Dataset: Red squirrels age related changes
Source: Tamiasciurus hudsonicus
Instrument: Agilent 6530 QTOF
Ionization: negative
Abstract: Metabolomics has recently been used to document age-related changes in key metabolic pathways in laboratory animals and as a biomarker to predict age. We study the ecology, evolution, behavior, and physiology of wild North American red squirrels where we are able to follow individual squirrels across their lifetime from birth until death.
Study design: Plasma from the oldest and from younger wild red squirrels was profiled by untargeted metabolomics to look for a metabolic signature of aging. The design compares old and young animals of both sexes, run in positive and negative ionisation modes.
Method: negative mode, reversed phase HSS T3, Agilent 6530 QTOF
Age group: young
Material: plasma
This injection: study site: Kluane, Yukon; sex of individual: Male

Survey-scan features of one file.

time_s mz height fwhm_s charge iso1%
30 160.842 8.6e3 3 - -
30 162.839 8.1e3 3 - -
31 158.978 1.8e4 3 1 16
31 226.966 9.6e3 3 1 21
32 362.941 1.2e4 3 1 18
32 294.954 8.3e3 3 1 16
33 112.986 3.3e5 4 1 2
33 248.961 2.1e5 3 1 5
33 316.948 2.0e5 3 1 6
33 452.924 1.6e5 3 1 8
33 384.936 1.5e5 3 1 6
33 588.900 1.5e5 3 1 10
33 520.912 1.5e5 3 1 9
33 656.887 1.0e5 3 1 12
33 724.875 9.5e4 3 1 13
33 792.863 8.3e4 2 1 14
33 180.973 7.2e4 3 1 4
33 860.850 6.1e4 2 1 15
33 928.838 4.2e4 2 1 18
33 996.826 3.4e4 2 1 19
33 826.856 2.8e4 3 - -
33 758.868 2.7e4 2 1 15
33 894.844 2.4e4 2 1 18
33 962.832 2.0e4 2 - -
33 604.873 1.6e4 3 - -
33 536.885 1.4e4 3 - -
33 740.849 1.4e4 2 1 15
33 690.881 1.2e4 2 - -
33 468.897 1.2e4 3 1 10
33 834.844 1.1e4 3 - -
33 766.857 1.0e4 2 - -
33 902.832 1.0e4 2 - -
33 936.827 9.9e3 2 - -
33 970.819 9.0e3 2 - -
33 876.832 8.6e3 2 - -
33 400.909 8.2e3 3 - -
33 861.352 8.1e3 2 2 114
33 827.357 7.8e3 2 - -
33 895.345 7.7e3 2 2 55
34 306.919 6.7e4 2 - -
34 238.932 6.1e4 2 - -
34 374.907 4.4e4 2 - -
34 510.881 3.6e4 2 - -
34 578.869 3.1e4 2 - -
34 308.917 2.1e4 2 - -
34 240.929 1.9e4 2 - -
34 376.904 1.4e4 3 - -
34 512.879 1.3e4 2 - -
34 434.864 1.2e4 2 - -
35 102.957 5.9e4 3 - -
35 296.891 4.0e4 2 - -
35 228.903 3.0e4 2 - -
35 298.888 2.6e4 2 - -
35 104.954 2.0e4 3 - -
35 364.879 2.0e4 2 - -
35 230.900 2.0e4 2 - -
35 356.847 1.7e4 2 - -
35 354.850 1.7e4 2 - -
35 170.944 1.4e4 2 - -
35 482.795 1.1e4 2 - -
35 414.805 9.3e3 2 - -
35 598.710 8.7e3 2 - -
35 286.862 3.6e4 2 - -
35 288.859 3.4e4 2 - -
35 218.874 1.6e4 2 - -
35 346.818 1.3e4 2 - -
35 290.856 1.1e4 2 - -
35 344.820 9.7e3 2 - -
35 472.764 8.6e3 2 - -
35 160.915 7.8e3 2 - -
40 179.057 2.9e4 3 - -
40 225.061 1.2e4 3 - -
40 955.972 1.2e4 8 1 20
40 377.087 4.9e4 3 1 15
40 256.060 3.1e4 3 1 13
40 185.023 1.7e4 3 - -
40 435.046 1.1e4 3 - -
40 160.842 9.6e3 5 - -
40 162.840 7.9e3 5 - -
41 133.015 1.0e5 3 - -
41 254.983 5.0e4 3 1 7
41 264.059 1.9e4 3 - -
41 119.036 1.7e4 4 1 6
41 199.038 1.7e4 3 1 7
41 173.093 1.3e4 3 - -
41 274.105 1.2e4 3 - -
41 149.046 1.0e4 3 - -
41 286.042 9.9e3 3 1 22
41 228.082 9.3e3 2 - -
41 110.977 9.1e3 3 - -
41 207.051 9.1e3 3 - -
41 539.140 8.0e3 4 1 21
41 144.031 1.0e5 3 - -
41 197.808 5.5e4 7 1 2
41 195.811 4.4e4 7 - -
41 324.094 2.6e4 3 - -
41 126.020 2.2e4 5 - -
41 167.022 1.2e4 3 - -
41 201.990 1.0e4 6 - -
42 160.062 3.8e4 3 - -
42 146.080 1.1e4 4 1 11
42 105.020 2.4e4 4 1 4
43 145.015 1.4e5 3 - -
43 202.973 2.1e4 3 - -
43 101.025 2.1e4 4 1 5
43 224.956 1.6e4 3 - -
43 140.996 8.1e3 3 - -
43 134.010 3.5e4 3 - -
43 87.010 1.6e4 4 - -
43 115.999 1.2e4 3 - -
43 388.101 1.1e4 5 - -
43 378.080 1.0e4 2 - -
43 306.058 8.7e3 3 - -
43 204.972 8.0e3 3 - -
44 279.039 3.9e4 6 1 12
44 175.025 2.6e4 3 1 8
45 191.020 1.1e5 4 1 8
45 248.978 1.7e4 4 - -
45 270.959 1.1e4 4 1 8
47 147.028 2.4e4 5 - -
50 199.022 8.0e3 3 - -
51 146.982 4.3e4 9 1 4
51 258.997 1.0e4 6 - -
51 208.974 9.2e3 9 - -
51 173.009 8.3e3 7 - -
52 269.087 4.1e4 11 1 11
52 125.001 2.9e4 6 - -
52 126.999 1.2e4 7 - -
52 134.009 1.1e4 5 - -
52 201.038 1.2e5 12 1 7
52 89.109 5.1e4 5 - -
52 187.042 4.0e4 5 1 9
53 313.051 1.3e4 13 - -
53 186.043 1.1e4 6 - -
54 128.036 2.1e5 4 1 6
54 308.098 1.0e4 5 1 18
54 218.067 8.1e3 3 - -
55 240.049 2.2e4 4 1 13
55 372.105 1.4e4 5 - -
55 185.994 1.1e4 4 - -
55 257.074 9.1e3 4 - -
55 145.015 4.9e4 5 - -
56 101.025 8.7e3 6 - -
56 243.061 1.2e4 5 1 12
58 160.061 3.1e4 4 - -
58 175.025 1.2e4 6 - -
59 89.025 8.1e5 5 1 4
59 179.056 6.5e4 5 - -
59 333.094 1.4e4 13 1 18
60 188.055 9.6e3 5 - -
60 189.041 3.0e4 4 - -
61 209.011 3.2e4 6 1 7
61 133.050 1.1e4 8 1 9
61 115.004 2.8e4 4 1 5
61 147.028 2.6e4 5 - -
61 167.020 2.4e4 6 1 7
61 205.035 9.1e3 4 - -
63 191.019 7.4e4 5 1 8
63 303.043 9.9e3 4 1 14
64 157.012 9.5e3 12 - -
65 169.047 8.0e3 5 - -
66 135.030 4.7e4 12 1 8
72 167.002 7.5e3 10 - -
73 128.035 8.1e4 5 1 6
73 372.105 1.0e4 6 - -
76 115.003 1.3e4 5 1 5
77 151.026 4.2e4 7 1 8
80 180.066 9.4e4 5 1 10
80 117.019 7.9e4 6 1 5
80 383.122 8.9e3 5 1 25
81 279.039 1.2e5 9 1 11
81 424.136 1.4e4 4 1 21
81 248.053 8.7e3 7 1 16
81 361.090 1.2e4 6 1 18
82 209.012 1.8e4 5 1 8
83 243.062 3.5e4 6 1 11
83 289.067 3.0e4 5 1 11
83 333.094 8.9e3 5 1 18
84 189.040 1.4e4 6 1 10
85 347.110 1.2e4 3 1 17
87 160.998 1.0e4 12 - -
89 215.045 8.9e3 5 - -
90 161.045 5.0e4 14 1 8
92 215.039 1.4e4 3 - -
92 103.040 4.9e4 10 1 4
92 229.069 2.1e4 10 - -
92 171.027 1.6e4 13 - -
93 117.019 1.2e4 5 1 9
93 162.838 9.2e3 29 - -
94 160.842 1.1e4 65 - -
94 215.035 1.3e4 7 - -
96 207.086 1.1e4 5 1 9
97 130.087 7.0e4 9 1 9
97 198.074 1.1e4 7 - -
98 263.044 9.4e3 16 1 16
103 129.060 7.8e4 10 - -
109 371.121 1.0e4 6 1 22
112 282.084 1.0e4 7 1 16
112 267.074 4.7e5 6 1 11
112 535.155 1.2e5 4 1 24
112 303.050 7.7e4 7 1 12
112 557.137 2.8e4 5 1 24
112 825.217 7.9e3 3 1 42
112 593.113 7.6e3 6 1 28
113 335.061 2.7e4 11 1 15
113 325.032 1.1e4 19 1 15
113 365.042 8.3e3 9 1 17
127 131.035 9.1e3 5 1 5
128 145.050 1.9e4 5 1 7
133 142.051 8.5e3 5 1 10
137 117.055 9.7e3 8 1 7
141 115.040 7.1e4 13 1 7
154 188.986 1.8e5 6 1 7
154 232.058 2.3e4 8 1 13
154 351.132 1.0e4 7 1 22
154 164.071 1.9e5 7 1 9
154 131.034 1.3e4 11 1 7
155 117.055 1.2e4 8 1 10
157 144.066 9.4e3 10 - -
173 136.991 3.3e4 5 1 5
173 160.842 8.1e3 29 - -
184 117.056 2.0e4 12 1 6
188 172.991 1.6e4 6 1 8
203 218.103 6.9e4 9 1 10
216 117.056 7.0e4 7 1 6
218 444.115 9.1e4 4 1 20
220 203.083 3.7e5 7 1 14
220 145.050 1.3e5 8 1 7
220 407.173 9.3e4 5 1 28
220 239.059 2.6e4 7 1 15
220 411.163 1.6e4 5 1 24
221 429.155 2.8e4 6 1 27
221 400.126 1.1e5 6 1 18
222 271.070 1.6e4 10 1 17
222 261.041 1.2e4 8 1 17
234 430.136 8.2e4 5 1 19
235 181.050 3.1e4 9 1 10
236 254.081 3.7e4 5 1 13
237 218.104 2.4e4 4 1 15
242 156.066 1.3e4 7 - -
244 316.013 8.8e3 14 - -
245 160.841 8.1e3 12 - -
246 285.062 1.3e5 6 1 13
246 307.043 1.1e4 11 - -
267 197.043 1.2e4 10 - -
268 129.056 2.3e5 9 1 7
283 242.996 7.7e3 15 1 14
292 197.043 1.7e4 12 1 9
292 281.100 1.3e4 8 1 15
293 129.056 5.1e5 9 1 6
294 224.092 9.2e3 5 1 15
295 178.051 1.1e5 6 1 11
295 160.842 8.2e3 13 1 4
310 137.024 1.5e4 6 1 9
327 137.037 3.3e4 5 1 8
327 205.024 2.1e4 6 1 10
327 297.064 1.2e4 5 1 13
327 194.996 1.2e4 5 1 8
339 131.071 2.0e4 5 1 8
345 212.979 5.0e4 8 1 5
345 168.989 3.2e4 9 1 4
346 192.066 6.9e4 5 1 11
352 159.066 1.8e4 5 1 9
354 165.019 3.8e4 6 1 9
378 397.078 2.5e4 6 1 19
378 131.071 1.5e4 6 1 8
386 231.077 9.1e3 5 1 18
389 361.130 2.3e4 5 1 21
393 131.071 3.0e4 5 1 8
399 165.055 2.7e4 5 1 11
404 345.134 2.9e4 5 1 20
418 172.098 8.2e3 5 1 10
433 165.055 1.6e4 6 1 11
440 172.098 4.0e4 5 1 8
453 345.135 7.5e4 5 1 20
459 165.032 1.2e4 6 1 11
461 112.986 1.5e4 294 - -
468 145.043 8.1e3 5 1 13
472 206.082 1.2e4 5 - -
486 245.093 1.7e4 5 1 17
507 173.082 6.3e4 5 1 9
517 414.125 8.7e3 10 1 22
518 818.140 9.0e3 7 1 42
519 239.144 9.7e3 6 1 20
519 691.278 2.3e6 5 1 44
519 345.135 1.5e6 6 1 21
519 713.260 2.1e5 6 1 42
519 691.499 1.7e5 4 - -
520 381.111 1.3e5 7 1 22
520 384.112 9.8e3 7 1 19
521 505.976 1.5e4 7 1 23
521 816.141 1.3e4 7 - -
522 413.122 3.7e4 10 - -
523 403.093 1.1e4 6 - -
529 311.093 3.4e4 6 1 22
544 347.151 2.4e5 5 1 20
544 695.307 3.9e4 4 1 40
544 383.127 3.1e4 5 1 19
544 415.137 1.9e4 5 1 25
544 717.289 9.9e3 3 1 46
544 405.109 8.3e3 5 1 22
555 429.177 9.0e3 5 1 28
574 309.077 9.0e3 7 1 24
639 179.035 2.7e4 5 1 9
651 349.106 1.1e4 6 1 18
651 359.135 1.1e4 5 1 21
657 187.098 3.0e5 5 1 9
657 209.079 2.3e4 6 1 11
657 397.185 8.2e3 4 1 21
676 171.102 7.6e3 8 - -
694 243.123 9.0e3 5 1 15
694 173.118 8.5e3 5 1 11
747 413.182 2.9e4 5 1 25
757 345.155 7.6e3 6 1 20
790 201.113 1.6e4 5 1 12
791 385.186 1.1e4 5 1 20
797 159.102 1.1e4 5 1 9
816 395.163 1.2e4 5 1 22
842 407.208 1.1e5 5 1 22
842 397.179 5.8e4 6 1 24
849 427.197 2.7e4 5 1 25
857 359.171 1.0e4 5 1 21
865 427.197 1.8e4 6 1 20
880 429.214 2.8e4 5 1 22
905 215.129 1.6e4 5 1 12
912 297.132 8.6e3 5 1 14
913 229.144 7.2e4 5 1 13
955 253.144 1.5e4 5 1 18
960 242.176 8.5e3 5 1 14
963 185.118 2.6e4 5 1 12
971 257.176 8.1e3 5 1 16
981 491.302 8.7e3 5 1 33
990 455.229 3.8e4 5 1 24
1005 239.129 1.3e4 5 1 18
1012 247.134 1.0e4 5 1 19
1017 329.233 2.1e4 5 1 22
1020 343.177 3.4e4 5 1 19
1041 514.248 7.8e3 4 1 30
1045 359.171 1.3e4 10 1 19
1047 309.171 9.0e3 5 1 21
1050 187.134 3.2e4 5 1 11
1052 194.082 5.3e4 6 1 12
1054 293.176 1.9e4 5 1 19
1081 551.323 1.2e4 5 1 31
1082 541.336 1.5e4 4 1 35
1097 285.126 8.6e3 19 - -
1114 514.286 4.4e5 9 1 29
1115 435.203 1.1e5 5 1 24
1115 582.272 1.8e4 10 1 31
1125 475.285 9.4e3 5 1 27
1126 468.276 7.9e3 7 1 33
1132 475.284 1.1e4 5 1 25
1140 578.355 1.3e4 6 1 36
1142 475.285 9.4e3 5 1 28
1144 541.339 3.2e4 5 1 34
1144 531.309 9.2e3 5 1 31
1164 416.302 1.8e4 6 1 29
1166 437.219 1.8e5 5 1 24
1166 505.206 1.2e4 5 1 27
1166 473.195 9.6e3 5 1 27
1168 315.196 7.5e3 4 1 25
1169 333.207 8.9e3 5 1 22
1174 556.326 8.8e3 4 1 25
1175 335.223 9.3e3 5 1 20
1181 525.344 1.3e5 5 1 30
1181 515.315 3.2e4 5 1 31
1183 311.222 1.1e4 5 1 19
1185 604.328 1.2e4 5 1 37
1187 243.196 8.1e3 5 1 20
1193 604.328 1.2e4 6 1 36
1198 621.364 8.0e3 5 1 35
1199 277.179 9.8e3 5 1 19
1201 347.208 2.8e4 5 1 20
1201 525.345 7.6e5 5 1 31
1201 995.661 4.7e4 4 1 63
1202 515.316 1.5e5 5 1 30
1212 498.290 4.1e4 10 1 30
1214 277.145 1.1e4 4 1 21
1215 311.223 2.2e4 6 1 23
1221 611.380 9.5e3 5 1 38
1224 313.239 3.5e4 4 1 22
1225 385.224 4.3e4 5 1 23
1227 221.154 1.4e4 5 1 16
1231 809.433 1.0e4 5 1 47
1232 397.223 3.8e4 5 1 24
1232 612.318 1.0e4 5 1 42
1236 667.408 5.0e4 5 1 40
1238 498.290 7.7e3 12 1 31
1241 335.223 1.3e4 6 1 24
1244 174.956 7.8e3 786 - -
1253 315.254 3.5e4 4 1 21
1254 361.223 2.9e4 5 1 20
1262 313.238 1.4e4 6 - -
1264 537.380 2.6e4 4 1 32
1264 527.351 1.2e4 5 1 34
1270 313.238 1.2e4 11 - -
1270 399.237 1.2e4 4 1 24
1273 317.212 1.8e4 4 1 20
1274 250.145 1.5e4 4 - -
1274 309.207 1.3e4 4 1 22
